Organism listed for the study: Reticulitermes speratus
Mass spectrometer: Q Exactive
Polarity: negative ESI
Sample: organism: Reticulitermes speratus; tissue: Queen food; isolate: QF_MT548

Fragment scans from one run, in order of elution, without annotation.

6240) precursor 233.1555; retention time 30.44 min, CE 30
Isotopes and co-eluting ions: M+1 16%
| m/z | rel. int. |
|---|---|
| 233.155 | 100 |
| 91.575 | 5 |
| 101.924 | 3 |
| 106.284 | 1 |
| 166.228 | 1 |
| 69.117 | 1 |
| 91.485 | 1 |
| 134.977 | 1 |

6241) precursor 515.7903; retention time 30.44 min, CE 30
| m/z | rel. int. |
|---|---|
| 91.575 | 100 |
| 112.985 | 94 |
| 357.862 | 35 |
| 180.577 | 32 |
| 185.454 | 31 |
| 299.511 | 31 |
| 124.068 | 30 |
| 60.799 | 23 |

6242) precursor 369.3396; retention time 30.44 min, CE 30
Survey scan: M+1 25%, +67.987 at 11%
| m/z | rel. int. |
|---|---|
| 369.339 | 100 |
| 323.333 | 51 |
| 324.336 | 11 |
| 183.913 | 11 |
| 91.053 | 2 |
| 93.982 | 2 |

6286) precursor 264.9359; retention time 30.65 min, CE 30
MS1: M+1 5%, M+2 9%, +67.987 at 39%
| m/z | rel. int. |
|---|---|
| 112.985 | 100 |
| 152.895 | 8 |
| 96.959 | 5 |
| 206.851 | 4 |
| 60.086 | 3 |
| 61.987 | 3 |
| 58.899 | 3 |

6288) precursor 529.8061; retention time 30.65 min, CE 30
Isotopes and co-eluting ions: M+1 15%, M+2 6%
| m/z | rel. int. |
|---|---|
| 339.906 | 100 |
| 378.461 | 90 |
| 260.166 | 80 |
| 285.716 | 79 |
| 78.975 | 79 |
| 254.285 | 79 |
| 131.004 | 75 |
| 102.880 | 70 |
| 64.992 | 70 |

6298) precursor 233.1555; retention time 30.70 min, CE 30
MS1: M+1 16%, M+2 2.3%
| m/z | rel. int. |
|---|---|
| 233.155 | 100 |
| 101.924 | 2 |
| 115.920 | 1 |
| 116.920 | 1 |
| 121.029 | 1 |
| 90.084 | 1 |
| 168.030 | 1 |
| 187.940 | 1 |
| 99.925 | 1 |
| 190.094 | 1 |
| 75.086 | 1 |
| 96.959 | 1 |
| 73.052 | 1 |

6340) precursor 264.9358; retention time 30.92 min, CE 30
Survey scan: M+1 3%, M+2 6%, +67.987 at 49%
| m/z | rel. int. |
|---|---|
| 112.985 | 100 |
| 96.959 | 5 |
| 136.909 | 4 |
| 121.036 | 3 |
| 195.231 | 3 |

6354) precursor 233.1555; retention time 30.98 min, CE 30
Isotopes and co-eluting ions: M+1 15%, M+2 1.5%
| m/z | rel. int. |
|---|---|
| 233.155 | 100 |
| 101.924 | 2 |
| 116.919 | 2 |
| 96.968 | 1 |
| 94.966 | 1 |
| 111.099 | 1 |

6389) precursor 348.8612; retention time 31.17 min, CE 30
| m/z | rel. int. |
|---|---|
| 112.985 | 100 |
| 196.883 | 5 |
| 116.844 | 4 |
| 129.974 | 4 |
| 229.979 | 4 |
| 180.973 | 4 |
| 97.936 | 4 |
| 152.894 | 4 |
| 61.987 | 4 |
| 147.878 | 4 |

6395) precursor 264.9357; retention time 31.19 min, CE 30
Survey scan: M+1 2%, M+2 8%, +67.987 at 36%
| m/z | rel. int. |
|---|---|
| 112.985 | 100 |
| 96.959 | 9 |
| 152.895 | 4 |
| 61.987 | 4 |
| 85.928 | 3 |

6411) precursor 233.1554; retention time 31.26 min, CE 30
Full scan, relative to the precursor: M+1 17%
| m/z | rel. int. |
|---|---|
| 233.155 | 100 |
| 101.924 | 2 |
| 100.925 | 2 |
| 116.920 | 1 |
| 118.926 | 1 |
| 56.014 | 1 |
| 55.897 | 1 |

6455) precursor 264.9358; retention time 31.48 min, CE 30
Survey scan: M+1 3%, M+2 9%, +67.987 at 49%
| m/z | rel. int. |
|---|---|
| 112.985 | 100 |
| 96.959 | 5 |
| 61.987 | 4 |
| 208.937 | 4 |
| 105.104 | 3 |
| 87.030 | 3 |

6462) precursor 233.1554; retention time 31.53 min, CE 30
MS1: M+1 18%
| m/z | rel. int. |
|---|---|
| 233.155 | 100 |
| 101.924 | 3 |
| 144.942 | 2 |
| 100.925 | 1 |
| 150.915 | 1 |
| 116.920 | 1 |
| 96.960 | 1 |
| 144.110 | 1 |
| 75.003 | 1 |
| 57.086 | 1 |

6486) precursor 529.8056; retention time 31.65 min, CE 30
| m/z | rel. int. |
|---|---|
| 251.016 | 100 |
| 154.081 | 99 |
| 83.896 | 97 |
| 205.906 | 94 |
| 92.857 | 87 |

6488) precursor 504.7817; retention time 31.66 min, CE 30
| m/z | rel. int. |
|---|---|
| 190.929 | 100 |
| 146.938 | 85 |
| 188.068 | 84 |
| 102.948 | 80 |
| 286.318 | 75 |
| 168.218 | 73 |
| 276.340 | 72 |
| 176.939 | 71 |

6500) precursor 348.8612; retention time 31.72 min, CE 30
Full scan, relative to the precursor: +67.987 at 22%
| m/z | rel. int. |
|---|---|
| 112.985 | 100 |
| 162.934 | 6 |
| 129.975 | 5 |
| 202.929 | 4 |
| 196.886 | 4 |
| 128.959 | 4 |
| 99.925 | 3 |
| 146.938 | 3 |
| 75.095 | 3 |

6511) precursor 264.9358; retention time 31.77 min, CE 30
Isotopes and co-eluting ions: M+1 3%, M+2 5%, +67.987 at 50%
| m/z | rel. int. |
|---|---|
| 112.985 | 100 |
| 96.959 | 6 |
| 152.894 | 6 |
| 136.909 | 4 |
| 82.874 | 3 |

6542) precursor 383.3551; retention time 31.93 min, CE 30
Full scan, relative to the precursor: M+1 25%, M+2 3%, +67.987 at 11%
| m/z | rel. int. |
|---|---|
| 383.355 | 100 |
| 337.349 | 66 |
| 338.352 | 12 |
| 335.335 | 2 |
| 365.343 | 2 |

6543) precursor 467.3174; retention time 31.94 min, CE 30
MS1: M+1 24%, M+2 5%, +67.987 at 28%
| m/z | rel. int. |
|---|---|
| 383.355 | 100 |
| 337.348 | 19 |
| 384.358 | 17 |
| 383.306 | 8 |
| 112.984 | 4 |
| 355.277 | 4 |
| 187.943 | 4 |
| 80.003 | 4 |
| 93.007 | 3 |
| 66.013 | 3 |
| 81.999 | 3 |
| 58.945 | 3 |

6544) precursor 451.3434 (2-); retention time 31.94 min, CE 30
| m/z | rel. int. |
|---|---|
| 383.355 | 100 |
| 384.357 | 20 |
| 337.349 | 19 |
| 451.343 | 18 |
| 91.574 | 9 |
| 112.984 | 7 |
| 108.146 | 5 |
| 80.462 | 4 |
| 263.710 | 4 |
| 512.970 | 4 |
| 310.551 | 4 |
| 213.745 | 4 |
| 866.298 | 4 |
| 155.094 | 4 |
| 82.251 | 3 |
| 276.396 | 3 |
| 184.027 | 3 |
| 139.390 | 3 |
| 62.949 | 3 |

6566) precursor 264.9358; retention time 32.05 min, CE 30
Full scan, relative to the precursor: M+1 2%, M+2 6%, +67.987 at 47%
| m/z | rel. int. |
|---|---|
| 112.985 | 100 |
| 96.959 | 6 |
| 61.987 | 4 |
| 185.881 | 3 |

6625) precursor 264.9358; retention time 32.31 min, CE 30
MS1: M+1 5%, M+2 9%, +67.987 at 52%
| m/z | rel. int. |
|---|---|
| 112.985 | 100 |
| 96.959 | 9 |
| 113.988 | 5 |
| 61.987 | 5 |
| 176.796 | 4 |
| 226.213 | 3 |
| 64.905 | 3 |
| 59.035 | 3 |

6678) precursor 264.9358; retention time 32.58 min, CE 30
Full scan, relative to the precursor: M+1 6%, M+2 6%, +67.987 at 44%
| m/z | rel. int. |
|---|---|
| 112.985 | 100 |
| 96.959 | 8 |
| 91.575 | 6 |
| 205.728 | 4 |
| 103.919 | 3 |
| 155.380 | 3 |
| 53.156 | 3 |

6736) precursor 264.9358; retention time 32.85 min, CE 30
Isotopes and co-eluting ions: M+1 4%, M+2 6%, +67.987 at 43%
| m/z | rel. int. |
|---|---|
| 112.985 | 100 |
| 96.959 | 9 |
| 152.895 | 5 |
| 61.987 | 3 |
| 67.088 | 3 |

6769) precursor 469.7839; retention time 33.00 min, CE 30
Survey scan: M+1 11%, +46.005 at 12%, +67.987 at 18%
| m/z | rel. int. |
|---|---|
| 283.803 | 100 |
| 143.147 | 79 |
| 351.171 | 78 |
| 297.772 | 63 |
| 250.747 | 62 |
| 183.974 | 61 |
| 280.998 | 56 |

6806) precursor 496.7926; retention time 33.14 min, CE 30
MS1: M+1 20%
| m/z | rel. int. |
|---|---|
| 412.307 | 100 |
| 190.928 | 96 |
| 64.903 | 74 |
| 105.040 | 70 |

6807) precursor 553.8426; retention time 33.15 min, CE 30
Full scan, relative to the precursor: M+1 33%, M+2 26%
| m/z | rel. int. |
|---|---|
| 540.078 | 100 |
| 99.925 | 98 |
| 115.919 | 87 |
| 368.778 | 86 |
| 173.103 | 80 |
| 109.087 | 74 |
| 103.919 | 73 |
| 101.001 | 69 |

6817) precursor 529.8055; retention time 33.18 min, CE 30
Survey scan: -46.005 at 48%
| m/z | rel. int. |
|---|---|
| 136.957 | 100 |
| 236.169 | 98 |
| 243.064 | 95 |
| 199.227 | 86 |

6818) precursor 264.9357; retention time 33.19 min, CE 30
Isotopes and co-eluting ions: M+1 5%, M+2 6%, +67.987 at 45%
| m/z | rel. int. |
|---|---|
| 112.985 | 100 |
| 96.959 | 4 |
| 61.987 | 4 |
| 137.849 | 4 |
| 57.041 | 3 |
| 98.934 | 3 |
| 97.066 | 3 |
| 82.002 | 3 |
| 66.064 | 3 |

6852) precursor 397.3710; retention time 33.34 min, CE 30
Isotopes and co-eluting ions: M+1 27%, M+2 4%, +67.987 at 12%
| m/z | rel. int. |
|---|---|
| 397.371 | 100 |
| 351.365 | 58 |
| 352.368 | 11 |
| 144.991 | 9 |
| 188.852 | 3 |
| 194.190 | 3 |
| 306.784 | 3 |
| 56.059 | 2 |

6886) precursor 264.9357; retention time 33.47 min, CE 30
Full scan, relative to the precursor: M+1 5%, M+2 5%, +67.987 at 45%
| m/z | rel. int. |
|---|---|
| 112.985 | 100 |
| 91.577 | 19 |
| 219.847 | 15 |
| 164.873 | 10 |
| 170.340 | 9 |
| 59.489 | 8 |
| 75.552 | 7 |
| 54.360 | 7 |

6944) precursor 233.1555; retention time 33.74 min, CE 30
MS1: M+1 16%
| m/z | rel. int. |
|---|---|
| 233.155 | 100 |
| 101.924 | 3 |
| 115.920 | 2 |
| 100.924 | 2 |
| 117.928 | 1 |
| 99.924 | 1 |
| 121.950 | 1 |
| 103.918 | 1 |
| 62.913 | 1 |
| 58.957 | 1 |

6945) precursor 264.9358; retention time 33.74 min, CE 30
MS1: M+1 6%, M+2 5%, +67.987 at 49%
| m/z | rel. int. |
|---|---|
| 112.985 | 100 |
| 96.958 | 4 |
| 178.841 | 3 |
| 61.987 | 3 |

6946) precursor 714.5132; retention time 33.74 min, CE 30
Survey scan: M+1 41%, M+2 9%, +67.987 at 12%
| m/z | rel. int. |
|---|---|
| 255.234 | 100 |
| 279.234 | 73 |
| 256.233 | 12 |
| 280.235 | 11 |
| 65.072 | 10 |
| 186.879 | 9 |
| 277.962 | 9 |
| 57.079 | 8 |

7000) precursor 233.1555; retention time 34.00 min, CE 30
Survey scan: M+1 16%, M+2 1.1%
| m/z | rel. int. |
|---|---|
| 233.155 | 100 |
| 101.923 | 3 |
| 100.925 | 2 |
| 115.920 | 2 |
| 144.943 | 1 |
| 96.959 | 1 |
| 99.924 | 1 |
| 103.918 | 1 |
| 116.919 | 1 |
| 109.094 | 1 |
| 130.125 | 1 |
| 90.039 | 1 |
| 174.820 | 1 |
| 89.969 | 1 |
| 68.930 | 1 |
| 62.917 | 1 |

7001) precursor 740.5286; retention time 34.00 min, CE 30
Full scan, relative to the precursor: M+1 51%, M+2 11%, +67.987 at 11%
| m/z | rel. int. |
|---|---|
| 279.234 | 100 |
| 281.250 | 85 |
| 740.529 | 19 |
| 282.252 | 10 |
| 280.236 | 9 |
| 140.011 | 6 |
| 78.958 | 4 |
| 196.037 | 3 |
| 478.294 | 3 |
| 483.247 | 2 |
| 433.828 | 2 |
| 407.869 | 2 |
| 341.216 | 2 |

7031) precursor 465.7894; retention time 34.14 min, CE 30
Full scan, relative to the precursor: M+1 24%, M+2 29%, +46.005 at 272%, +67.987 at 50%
| m/z | rel. int. |
|---|---|
| 128.959 | 100 |
| 279.256 | 56 |
| 78.058 | 50 |
| 197.127 | 48 |

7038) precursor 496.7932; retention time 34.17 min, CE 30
| m/z | rel. int. |
|---|---|
| 146.938 | 100 |
| 174.956 | 86 |
| 386.407 | 78 |
| 465.424 | 77 |
| 407.494 | 77 |
| 121.989 | 76 |
| 60.056 | 59 |
| 59.019 | 53 |
| 53.082 | 48 |

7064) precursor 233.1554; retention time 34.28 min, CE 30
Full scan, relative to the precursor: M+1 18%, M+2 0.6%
| m/z | rel. int. |
|---|---|
| 233.155 | 100 |
| 100.925 | 2 |
| 101.924 | 2 |
| 148.950 | 1 |
| 195.940 | 1 |
| 191.830 | 1 |
| 196.076 | 1 |
| 52.048 | 1 |
| 63.957 | 1 |

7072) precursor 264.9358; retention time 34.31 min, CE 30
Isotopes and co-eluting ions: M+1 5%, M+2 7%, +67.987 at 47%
| m/z | rel. int. |
|---|---|
| 112.985 | 100 |
| 96.959 | 7 |
| 262.098 | 3 |
| 150.809 | 3 |
| 61.987 | 3 |
| 207.181 | 2 |
| 55.985 | 2 |

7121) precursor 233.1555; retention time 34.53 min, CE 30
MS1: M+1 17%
| m/z | rel. int. |
|---|---|
| 233.155 | 100 |
| 101.924 | 2 |
| 91.575 | 2 |
| 96.959 | 1 |
| 79.209 | 1 |

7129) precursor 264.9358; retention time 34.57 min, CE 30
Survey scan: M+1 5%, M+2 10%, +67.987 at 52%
| m/z | rel. int. |
|---|---|
| 112.985 | 100 |
| 96.959 | 9 |
| 152.894 | 5 |
| 113.989 | 4 |
| 158.880 | 3 |
| 113.878 | 3 |
| 61.987 | 3 |

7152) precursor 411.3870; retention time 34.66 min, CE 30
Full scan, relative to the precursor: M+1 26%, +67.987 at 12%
| m/z | rel. int. |
|---|---|
| 411.387 | 100 |
| 365.381 | 53 |
| 146.938 | 11 |
| 366.385 | 11 |
| 190.928 | 7 |
| 174.956 | 6 |
| 102.948 | 6 |
| 347.847 | 2 |
| 393.376 | 2 |
| 222.789 | 2 |
| 146.962 | 2 |

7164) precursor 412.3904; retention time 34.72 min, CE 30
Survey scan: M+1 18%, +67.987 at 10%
| m/z | rel. int. |
|---|---|
| 412.392 | 100 |
| 365.381 | 86 |
| 366.384 | 65 |
| 235.237 | 21 |
| 291.729 | 19 |
| 380.282 | 19 |
| 77.058 | 19 |
| 250.010 | 18 |
| 79.906 | 17 |
| 84.026 | 16 |
| 71.988 | 15 |

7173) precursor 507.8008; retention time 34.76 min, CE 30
| m/z | rel. int. |
|---|---|
| 486.105 | 100 |
| 116.147 | 96 |
| 162.940 | 92 |
| 340.357 | 83 |

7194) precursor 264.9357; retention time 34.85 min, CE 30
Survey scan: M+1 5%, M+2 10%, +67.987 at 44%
| m/z | rel. int. |
|---|---|
| 112.985 | 100 |
| 96.959 | 5 |
| 91.578 | 4 |
| 91.573 | 3 |
| 110.749 | 3 |
| 145.403 | 3 |
| 76.124 | 3 |
| 89.352 | 3 |
| 60.638 | 3 |

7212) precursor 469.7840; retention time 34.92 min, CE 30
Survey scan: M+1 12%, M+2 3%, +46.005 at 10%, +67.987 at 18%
| m/z | rel. int. |
|---|---|
| 112.985 | 100 |
| 441.409 | 84 |
| 296.783 | 80 |
| 142.820 | 78 |
| 212.070 | 72 |
| 160.029 | 70 |
| 68.021 | 65 |

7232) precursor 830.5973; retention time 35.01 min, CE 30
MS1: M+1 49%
| m/z | rel. int. |
|---|---|
| 281.250 | 100 |
| 770.576 | 18 |
| 282.253 | 12 |
| 771.579 | 5 |
| 506.326 | 3 |
| 224.069 | 2 |

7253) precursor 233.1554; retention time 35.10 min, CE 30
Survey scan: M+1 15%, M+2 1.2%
| m/z | rel. int. |
|---|---|
| 233.155 | 100 |
| 121.029 | 1 |
| 100.925 | 1 |
| 96.959 | 1 |
| 69.944 | 1 |
| 74.905 | 1 |

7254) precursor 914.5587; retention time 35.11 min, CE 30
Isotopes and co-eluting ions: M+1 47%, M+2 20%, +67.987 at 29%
| m/z | rel. int. |
|---|---|
| 128.959 | 100 |
| 770.573 | 98 |
| 704.960 | 89 |
| 483.348 | 86 |
| 599.580 | 86 |
| 752.611 | 85 |
| 164.139 | 81 |
| 788.420 | 81 |
| 743.494 | 81 |
| 548.754 | 77 |
| 345.874 | 76 |
| 731.908 | 70 |
| 139.023 | 69 |
| 77.032 | 62 |

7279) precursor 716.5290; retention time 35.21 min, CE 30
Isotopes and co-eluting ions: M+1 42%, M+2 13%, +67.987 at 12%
| m/z | rel. int. |
|---|---|
| 255.234 | 100 |
| 281.250 | 38 |
| 716.530 | 22 |
| 256.238 | 10 |
| 282.253 | 5 |
| 140.011 | 3 |
| 478.297 | 3 |
| 361.320 | 2 |
| 183.962 | 2 |
| 531.063 | 2 |
